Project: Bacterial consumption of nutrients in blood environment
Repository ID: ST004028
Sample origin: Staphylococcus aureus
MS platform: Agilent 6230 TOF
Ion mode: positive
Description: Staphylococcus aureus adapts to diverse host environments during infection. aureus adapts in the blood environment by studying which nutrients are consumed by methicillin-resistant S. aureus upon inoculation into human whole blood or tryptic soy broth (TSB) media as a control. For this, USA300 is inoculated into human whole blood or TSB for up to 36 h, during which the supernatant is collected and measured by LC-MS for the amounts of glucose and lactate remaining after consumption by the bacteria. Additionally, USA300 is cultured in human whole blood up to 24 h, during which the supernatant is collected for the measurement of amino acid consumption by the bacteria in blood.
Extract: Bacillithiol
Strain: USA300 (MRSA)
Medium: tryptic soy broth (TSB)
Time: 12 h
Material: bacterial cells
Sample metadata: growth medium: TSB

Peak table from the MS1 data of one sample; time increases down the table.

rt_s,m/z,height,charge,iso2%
205,436.232,5.9e3,-,-
205,178.132,5.7e3,-,-
206,285.107,7.0e3,-,-
206,469.198,6.1e3,-,-
207,388.259,1.2e4,-,-
208,125.087,1.7e4,-,-
208,319.245,5.7e3,-,-
208,738.546,5.6e3,-,-
208,418.264,5.6e3,-,-
209,393.216,2.2e4,-,-
209,444.343,1.2e4,-,-
209,425.212,5.7e3,-,-
210,143.083,3.1e4,-,-
210,264.200,7.3e3,-,-
211,313.239,7.6e3,-,-
212,760.522,1.4e4,-,-
212,625.348,7.1e3,-,-
212,546.312,5.8e3,-,-
212,491.325,5.8e3,-,-
213,486.283,6.6e3,-,-
213,307.170,6.2e3,-,-
213,279.109,5.9e3,-,-
213,142.105,5.7e3,-,-
214,565.546,2.0e4,-,-
214,771.153,1.2e4,-,-
214,212.154,6.1e3,-,-
215,97.038,2.7e4,-,-
215,485.264,1.8e4,-,-
215,93.046,1.3e4,-,-
215,298.068,6.0e3,-,-
216,165.111,2.9e4,-,-
216,556.282,1.3e4,-,-
216,545.404,5.6e3,-,-
217,125.079,1.8e4,-,-
218,431.250,6.2e3,-,-
219,451.308,5.6e3,-,-
220,825.570,4.6e4,1,16
220,379.199,8.1e3,-,-
220,258.185,6.2e3,-,-
221,281.094,1.2e4,-,-
